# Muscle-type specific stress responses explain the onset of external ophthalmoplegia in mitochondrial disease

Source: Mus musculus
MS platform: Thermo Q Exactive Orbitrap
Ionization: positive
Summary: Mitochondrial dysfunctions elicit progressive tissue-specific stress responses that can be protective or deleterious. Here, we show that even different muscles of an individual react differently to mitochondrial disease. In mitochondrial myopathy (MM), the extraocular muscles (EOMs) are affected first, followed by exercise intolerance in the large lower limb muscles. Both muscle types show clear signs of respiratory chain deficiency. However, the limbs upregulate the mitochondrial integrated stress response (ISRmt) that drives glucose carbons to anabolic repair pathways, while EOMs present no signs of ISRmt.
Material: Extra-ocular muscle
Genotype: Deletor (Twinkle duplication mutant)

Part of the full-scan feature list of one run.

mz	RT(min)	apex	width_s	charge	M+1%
172.170	2.79	3.7e5	20	-	-
275.149	2.79	3.5e5	14	-	-
158.096	2.79	2.5e5	10	-	-
131.085	2.79	2.3e5	6	-	-
446.259	2.81	1.8e6	13	-	-
146.118	2.81	1.1e6	16	-	-
322.186	2.81	1.0e6	21	-	-
174.155	2.81	9.1e5	13	-	-
182.154	2.81	8.5e5	15	-	-
190.144	2.81	7.5e5	14	-	-
210.133	2.81	7.2e5	20	-	-
182.081	2.81	6.7e5	20	-	-
350.181	2.81	6.4e5	13	-	-
471.256	2.81	4.0e5	9	-	-
58.065	2.81	3.8e5	21	-	-
198.025	2.81	3.6e5	7	-	-
57.070	2.81	3.4e5	13	-	-
242.139	2.81	3.1e5	10	-	-
273.133	2.81	3.0e5	13	-	-
243.170	2.81	2.9e5	8	-	-
253.154	2.81	2.3e5	40	-	-
167.107	2.83	1.9e6	38	-	-
141.091	2.83	1.6e6	20	-	-
180.102	2.83	1.1e6	24	-	-
343.295	2.83	6.7e5	13	-	-
211.144	2.83	6.5e5	20	-	-
162.091	2.83	5.3e5	7	-	-
196.170	2.83	4.1e5	17	-	-
153.102	2.83	4.1e5	10	-	-
341.243	2.83	3.5e5	9	-	-
157.122	2.83	3.0e5	19	-	-
99.080	2.83	2.7e5	8	-	-
240.108	2.83	2.7e5	7	-	-
129.127	2.85	7.9e5	7	-	-
130.123	2.85	7.8e5	15	-	-
160.097	2.85	7.3e5	20	-	-
197.081	2.85	5.8e5	27	-	-
401.177	2.85	5.2e5	7	-	-
218.157	2.85	4.3e5	14	-	-
170.081	2.85	3.8e5	16	-	-
